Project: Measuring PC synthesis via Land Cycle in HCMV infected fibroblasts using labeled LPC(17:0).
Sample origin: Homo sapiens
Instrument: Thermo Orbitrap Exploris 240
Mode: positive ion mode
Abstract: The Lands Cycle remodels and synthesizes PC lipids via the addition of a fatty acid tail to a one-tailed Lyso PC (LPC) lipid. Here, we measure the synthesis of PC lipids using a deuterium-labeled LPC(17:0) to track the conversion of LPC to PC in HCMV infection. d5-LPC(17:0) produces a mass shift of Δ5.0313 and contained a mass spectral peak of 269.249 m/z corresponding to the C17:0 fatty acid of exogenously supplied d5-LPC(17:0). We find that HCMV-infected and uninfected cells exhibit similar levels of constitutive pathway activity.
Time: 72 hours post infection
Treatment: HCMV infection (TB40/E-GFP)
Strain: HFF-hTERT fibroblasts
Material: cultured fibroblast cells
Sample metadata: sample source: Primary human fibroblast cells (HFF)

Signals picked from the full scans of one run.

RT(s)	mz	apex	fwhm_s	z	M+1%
704	575.5033	9.4e5	4	1	41
704	866.8169	7.9e5	6	1	79
704	599.5032	7.8e5	4	-	-
704	1651.4725	6.1e5	3	1	87
704	855.7449	5.8e5	4	1	66
704	1013.7008	3.0e5	5	-	-
704	1656.4306	2.9e5	3	1	100
704	1236.0746	2.6e5	4	-	-
705	886.7854	7.4e5	5	1	69
705	910.7859	5.2e5	6	1	50
705	1081.6885	2.5e5	4	-	-
705	453.3938	2.4e5	17	-	-
705	448.2696	1.8e5	16	-	-
705	393.2908	1.3e5	14	-	-
705	517.4464	1.2e5	8	-	-
705	962.7019	4.3e5	11	-	-
705	937.6839	2.8e5	4	-	-
705	274.2740	2.1e5	6	-	-
705	644.5730	1.7e5	22	-	-
705	588.5101	1.4e5	8	-	-
706	922.8199	2.8e5	3	-	-
706	946.8636	1.3e5	5	-	-
706	614.5869	5.3e5	4	1	54
706	698.6809	4.9e5	3	1	60
706	1034.8186	2.6e5	3	-	-
706	485.2728	1.5e5	4	-	-
706	894.7552	1.5e5	5	-	-
706	689.6479	1.4e5	14	-	-
707	1048.8318	9.3e5	7	1	78
707	1001.9569	8.2e5	4	1	92
707	1753.5217	6.8e5	4	1	107
707	719.5734	6.2e5	4	1	61
707	969.6942	5.0e5	8	1	74
707	1758.4751	4.8e5	3	1	136
707	987.9404	3.9e5	4	1	65
707	484.3844	2.5e5	3	-	-
707	700.6543	2.0e5	14	-	-
707	1235.0714	1.9e5	9	-	-
707	618.5819	1.8e5	4	-	-
708	257.2668	6.5e5	19	-	-
708	422.2174	1.9e5	56	-	-
708	591.4594	1.7e5	4	-	-
708	601.5193	9.0e5	5	1	43
708	864.8013	7.6e5	7	-	-
708	988.7186	4.9e5	7	-	-
708	996.8816	3.5e5	4	-	-
708	1039.7164	3.2e5	5	-	-
708	878.8145	3.1e5	11	-	-
708	502.4103	2.2e5	6	-	-
708	679.6210	1.9e5	4	-	-
708	678.6180	1.9e5	8	-	-
708	865.7266	1.9e5	4	-	-
708	966.7111	1.3e5	6	-	-
709	1703.5054	7.6e5	5	1	127
709	913.8049	4.9e5	6	-	-
709	1709.4647	4.4e5	4	1	75
709	973.7355	4.3e5	6	-	-
709	882.7623	2.6e5	6	-	-
709	699.6308	2.4e5	23	-	-
709	577.5191	2.1e5	10	-	-
709	520.3631	1.8e5	29	-	-
710	1107.7034	1.7e5	5	-	-
710	626.2337	1.5e5	15	-	-
710	909.8587	3.8e5	6	-	-
710	528.4103	1.9e5	12	-	-
710	479.3922	1.6e5	17	-	-
711	881.7575	8.6e5	5	-	-
711	912.8001	6.7e5	6	-	-
711	865.8048	4.9e5	6	-	-
711	961.6990	4.5e5	6	-	-
711	1708.4622	4.4e5	4	-	-
711	1573.4308	4.2e5	6	1	82
711	989.7224	3.7e5	6	-	-
711	1040.7186	2.8e5	5	-	-
711	879.8206	2.5e5	8	-	-
711	843.6840	2.4e5	6	-	-
711	732.6548	2.2e5	6	-	-
711	1013.9588	1.0e6	4	1	84
711	943.8799	9.9e5	3	1	62
711	1108.8190	1.9e5	3	-	-
711	339.3450	1.8e5	9	-	-
711	682.6492	1.7e5	4	-	-
711	341.2684	1.3e5	4	-	-
712	644.5966	4.1e5	6	1	60
712	1264.1744	3.2e5	3	1	75
712	985.9269	2.8e5	4	1	72
712	710.6805	2.5e5	3	1	60
712	894.7543	1.5e5	15	-	-
713	1263.1734	2.1e5	4	-	-
713	1729.5227	2.0e5	4	-	-
713	1730.5236	3.6e5	3	-	-
713	970.6982	2.8e5	6	-	-
713	1735.4828	2.3e5	4	-	-
713	572.4367	1.6e5	29	-	-
713	761.2205	1.5e5	9	-	-
713	658.6497	1.2e5	4	-	-
713	520.4357	1.0e5	10	-	-
714	774.7121	8.7e5	4	1	58
714	695.5735	4.7e5	4	1	51
714	1477.2979	1.8e5	4	-	-
714	760.6970	1.8e5	3	-	-
714	1034.8172	1.3e5	3	-	-
714	847.7585	1.0e5	4	-	-
715	550.4917	1.1e5	6	-	-
715	1195.0203	1.0e5	8	-	-
715	625.2367	2.0e5	18	-	-
716	869.6991	9.1e5	6	1	55
716	922.7851	6.3e5	6	1	78
716	1684.4599	5.0e5	4	1	137
716	939.7063	1.4e5	4	-	-
716	1006.8806	1.4e5	5	-	-
717	921.7134	6.6e5	8	1	70
717	1679.5058	5.9e5	5	1	102
717	891.7421	3.3e5	7	1	64
717	929.7562	2.7e5	5	-	-
717	911.6843	1.8e5	7	1	56
717	699.2555	1.5e5	15	-	-
717	688.1997	1.2e5	14	-	-
717	989.6995	1.2e5	5	1	80
717	700.2536	1.2e5	6	-	-
717	994.8789	1.2e5	8	-	-
717	1229.9136	1.2e5	4	1	58
717	517.4466	9.5e4	8	-	-
718	905.8351	7.7e5	7	-	-
718	721.5892	3.9e5	4	1	56
718	815.7101	3.1e5	8	1	54
718	551.5032	1.8e5	8	1	41
718	904.7962	1.2e5	8	-	-
718	1008.8947	4.6e5	7	1	73
718	591.4594	1.5e5	16	-	-
718	881.8358	1.3e5	9	-	-
719	894.8480	8.0e5	10	1	62
719	800.7282	6.1e5	4	1	47
719	776.7276	5.3e5	4	1	63
719	697.5898	3.5e5	4	1	64
719	423.2140	2.1e5	10	-	-
719	397.3827	2.0e5	5	-	-
719	930.7602	1.6e5	6	-	-
719	419.2429	1.3e5	6	-	-
719	1502.3107	1.3e5	4	1	81
719	786.7129	1.3e5	3	-	-
719	568.3630	1.0e5	9	-	-
719	971.7049	1.0e5	6	-	-
719	733.6567	9.5e4	7	-	-
720	1705.5232	3.6e5	3	1	149
720	1710.4753	2.7e5	4	1	127
720	736.6968	2.4e5	4	1	70
720	708.6654	2.1e5	4	-	-
720	1393.1331	1.4e5	14	1	134
720	762.7118	1.3e5	3	-	-
720	471.2141	1.2e5	6	-	-
720	782.7229	1.2e5	2	-	-
720	502.3526	1.2e5	10	-	-
720	996.8935	2.6e5	6	1	68
720	1529.3300	2.5e5	3	1	71
720	633.5577	2.5e5	6	1	49
720	700.6549	2.0e5	8	-	-
720	483.2714	1.6e5	11	-	-
720	1264.0698	1.5e5	7	-	-
720	727.6625	1.3e5	10	-	-
720	629.5541	1.2e5	4	-	-
720	572.4877	1.1e5	10	-	-
721	948.8019	2.9e5	7	1	78
721	613.1818	1.5e5	5	-	-
721	937.6999	4.1e5	6	-	-
721	628.6027	1.7e5	3	-	-
721	833.2428	1.5e5	3	-	-
721	712.6978	9.9e4	4	-	-
721	279.0932	9.7e4	12	-	-
722	358.3679	1.2e5	7	-	-
722	221.1171	9.6e4	9	-	-
723	888.7967	8.5e5	11	-	-
723	912.8018	7.9e5	6	1	57
723	577.5194	6.9e5	4	1	39
723	575.5032	6.2e5	10	1	54
723	841.7259	4.5e5	8	1	57
723	1311.0673	3.6e5	21	-	-
723	419.3157	3.0e5	636	-	-
723	857.7574	2.5e5	5	-	-
723	1015.7158	2.5e5	6	1	71
723	941.7119	1.7e5	4	-	-
723	1083.7041	1.5e5	3	-	-
723	1309.0530	1.4e5	10	-	-
723	964.7186	3.1e5	10	-	-
723	938.7030	2.5e5	11	-	-
723	764.5737	1.5e5	10	1	69
723	1255.9322	1.3e5	6	-	-
723	440.3579	1.1e5	11	-	-
723	288.9220	9.6e4	12	-	-
724	393.2905	1.4e5	16	-	-
724	442.2280	1.3e5	16	-	-
724	1287.0674	1.1e5	13	-	-
725	423.2141	1.4e5	3	-	-
725	1762.5086	3.6e5	6	1	127
725	537.1646	1.4e5	5	-	-
726	1757.5520	4.3e5	7	1	152
726	659.5736	3.6e5	6	1	67
726	965.7153	2.1e5	9	-	-
726	1647.4473	1.7e5	3	1	100
726	672.6224	1.3e5	14	-	-
726	867.7415	5.3e5	8	-	-
726	738.7122	2.0e5	6	1	59
726	355.0699	1.3e5	14	-	-
727	601.5190	9.1e5	6	1	48
727	654.6181	8.3e5	4	1	52
727	963.7156	3.7e5	6	-	-
727	967.7241	1.3e5	5	-	-
728	914.8159	7.0e5	6	1	78
728	603.5348	5.0e5	6	-	-
728	1312.0716	3.1e5	20	-	-
728	1745.5515	2.2e5	4	1	144
728	843.7396	2.0e5	8	-	-
728	1042.7350	1.9e5	7	-	-
728	689.6479	1.8e5	16	-	-
728	693.6376	5.5e5	11	-	-
728	883.7750	2.9e5	4	-	-
729	279.1591	1.8e5	15	-	-
729	662.6082	1.1e5	11	-	-
730	1707.5379	1.0e6	3	1	123
730	680.6344	7.0e5	6	1	45
730	742.6494	4.9e5	5	1	57
730	948.8867	4.2e5	8	-	-
730	991.7374	3.8e5	6	-	-
730	1787.5835	3.2e5	4	-	-
730	383.3673	3.1e5	6	-	-
730	604.5377	2.8e5	5	-	-
730	1109.7184	2.4e5	6	-	-
730	1041.7311	2.2e5	7	-	-
730	599.5031	2.2e5	4	-	-
730	1792.5347	2.1e5	4	-	-
730	542.4256	1.8e5	5	-	-
730	764.7280	1.7e5	11	-	-
730	1297.0461	1.0e5	11	-	-
730	922.7331	9.6e5	8	-	-
730	928.8694	6.8e5	4	1	80
730	1712.4931	6.4e5	3	1	129
730	1313.0812	4.4e5	9	1	88
730	868.7451	4.0e5	8	-	-
730	649.6604	3.8e5	4	1	36
730	990.7340	3.7e5	7	-	-
730	881.8361	3.3e5	4	-	-
730	466.2585	2.9e5	5	-	-
730	832.2409	2.3e5	10	-	-
730	685.5895	1.5e5	6	-	-
730	251.1641	1.2e5	8	-	-
731	845.7003	2.4e5	4	-	-
731	761.2213	2.4e5	8	-	-
731	898.7181	1.8e5	3	-	-
731	427.1725	1.5e5	11	-	-
733	1183.3375	2.4e5	3	-	-
733	1733.5538	2.2e5	3	1	144
733	1738.5071	1.6e5	2	1	132
733	535.3967	1.2e5	9	-	-
733	613.1825	1.1e5	6	-	-
733	619.4907	1.1e5	8	-	-
733	893.7572	5.6e5	6	1	71
733	776.7274	4.0e5	6	1	67
733	914.7034	1.6e5	5	-	-
733	568.3632	1.2e5	8	-	-
733	947.7469	9.8e4	3	-	-
734	697.5895	2.3e5	11	1	59
734	971.7108	1.7e5	7	-	-
734	672.6024	9.5e4	6	-	-
735	692.6339	9.9e5	11	-	-
735	931.7723	6.9e5	7	1	69
735	996.8958	4.2e5	6	-	-
735	563.4282	2.4e5	11	-	-
735	616.5411	1.8e5	8	-	-
735	393.2906	1.1e5	11	-	-
735	517.4466	1.0e5	14	-	-
735	948.8059	1.0e5	4	-	-
735	1688.4907	8.8e5	4	1	123
735	923.7287	7.6e5	5	1	71
735	991.7147	2.5e5	4	1	61
735	423.2141	2.2e5	16	-	-
735	1722.5579	1.6e5	4	-	-
735	526.3162	1.4e5	8	-	-
735	684.6130	1.3e5	13	-	-
735	1013.9212	1.3e5	4	-	-
735	1231.9282	1.3e5	4	1	82
735	954.8851	1.2e5	4	1	96
735	616.4631	1.2e5	10	-	-
735	760.5846	1.1e5	8	-	-
735	915.7024	1.1e5	5	-	-
736	871.7151	9.7e5	5	1	58
736	1475.3714	7.2e5	3	1	101
736	578.5223	7.0e5	4	-	-
736	551.5032	6.6e5	4	1	42
736	699.6519	3.3e5	15	-	-
736	913.7003	3.0e5	4	-	-
736	1374.1793	2.3e5	5	1	79
736	754.6919	2.1e5	14	-	-
736	1337.0829	2.0e5	6	1	56
736	520.4358	1.9e5	13	-	-
736	698.6814	1.8e5	4	-	-
736	907.8157	1.7e5	5	-	-
736	419.2427	1.6e5	9	-	-
736	1277.0794	1.6e5	5	-	-
736	1317.2195	1.5e5	3	-	-
736	1059.7038	1.5e5	3	-	-
736	980.8632	1.4e5	9	-	-
736	1288.0711	1.3e5	8	-	-
736	1246.0181	1.3e5	4	-	-
736	629.5539	1.3e5	4	-	-
736	944.7702	1.2e5	6	-	-
736	483.2715	1.1e5	12	-	-
736	1276.0692	1.1e5	8	-	-
736	341.2686	1.0e5	9	-	-
736	560.4789	1.0e5	6	-	-
736	732.5528	9.7e4	6	-	-
737	1289.0821	8.4e5	7	1	105
737	967.7579	7.3e5	7	-	-
737	712.6969	5.8e5	4	1	62
737	1250.1776	5.5e5	4	1	96
737	1897.7431	4.5e5	3	1	61
737	1351.2969	4.4e5	3	1	122
737	1892.7890	4.0e5	3	-	-
737	684.6648	3.5e5	4	1	54
737	940.7188	3.0e5	11	1	53
737	1050.8485	3.0e5	8	1	75
737	997.8981	2.6e5	6	-	-
737	968.8638	2.5e5	7	1	82
737	591.4593	1.8e5	10	-	-
737	933.7785	1.6e5	6	-	-
737	588.5104	1.3e5	6	-	-
737	494.4112	1.3e5	7	-	-
737	738.7349	1.2e5	3	-	-
737	1295.0407	1.2e5	5	-	-
737	913.7712	1.1e5	5	-	-
737	949.8105	1.1e5	4	-	-
737	1265.0809	1.1e5	6	-	-
737	559.4929	9.8e4	6	-	-
737	718.6499	6.9e5	5	1	56
737	1709.5541	3.6e5	6	1	146
737	1714.5081	2.2e5	4	1	109
737	802.7437	1.9e5	4	-	-
737	419.2621	1.8e5	30	-	-
737	502.3524	1.5e5	14	-	-
737	771.6764	1.4e5	9	-	-
737	844.7442	1.3e5	5	-	-
737	712.6446	1.2e5	6	-	-
737	680.4803	1.2e5	9	-	-
737	723.6055	1.1e5	5	-	-
737	992.8858	1.0e5	3	-	-
738	1506.3419	3.8e5	4	1	112
738	699.6054	2.0e5	5	1	67
738	699.2559	1.2e5	9	-	-
738	644.5732	1.1e5	9	-	-
739	778.7432	2.7e5	6	1	56
739	1298.1756	2.4e5	3	-	-
740	397.3829	6.9e5	5	1	36
740	1293.2179	6.6e5	4	1	99
740	914.8172	8.3e5	7	1	83
740	939.7145	2.9e5	6	-	-
740	741.5768	2.6e5	6	-	-
740	1085.7187	1.7e5	4	-	-
740	1721.4671	1.5e5	3	1	120
740	859.7784	1.5e5	5	1	87
740	277.1798	1.4e5	6	-	-
741	950.8167	3.1e5	6	1	73
741	1345.2502	3.0e5	4	1	129
741	1017.7328	2.5e5	4	1	76
741	1404.3315	2.1e5	4	-	-
741	257.2263	1.8e5	8	-	-
741	672.6230	1.6e5	13	-	-
741	790.5599	1.5e5	11	-	-
741	279.0932	1.3e5	11	-	-
742	1324.1904	9.7e5	4	1	95
742	1302.2087	3.1e5	4	-	-
742	1970.8361	2.7e5	3	-	-
742	243.2107	2.0e5	4	-	-
742	738.7119	1.0e6	5	1	53
742	710.6812	6.6e5	5	1	41
742	696.6637	3.5e5	6	-	-
742	422.2172	2.3e5	13	-	-
742	742.5805	2.2e5	4	-	-
742	651.6078	2.1e5	3	-	-
742	630.4785	1.7e5	11	-	-
742	386.3781	1.7e5	5	-	-
742	426.3659	1.5e5	16	-	-
742	943.7274	1.4e5	6	-	-
742	1422.1684	1.4e5	13	-	-
742	626.2335	1.3e5	7	-	-
743	724.6970	3.2e5	4	1	45
743	689.5634	1.4e5	4	-	-
743	287.2733	1.2e5	9	-	-
745	1761.5838	8.9e5	4	1	126
745	1558.3726	4.4e5	4	1	126
745	706.6487	1.3e5	3	-	-
745	1766.5389	5.1e5	4	1	119
745	1796.5694	2.7e5	4	-	-
745	371.1013	1.3e5	9	-	-
745	494.4108	9.9e4	9	-	-
746	1293.1055	3.5e5	5	-	-
746	778.7659	2.6e5	4	-	-
746	1284.9651	2.2e5	7	-	-
746	572.4366	2.1e5	11	-	-
746	355.0699	1.6e5	9	-	-
747	916.8327	8.2e5	6	-	-
747	744.6660	5.2e5	3	1	40
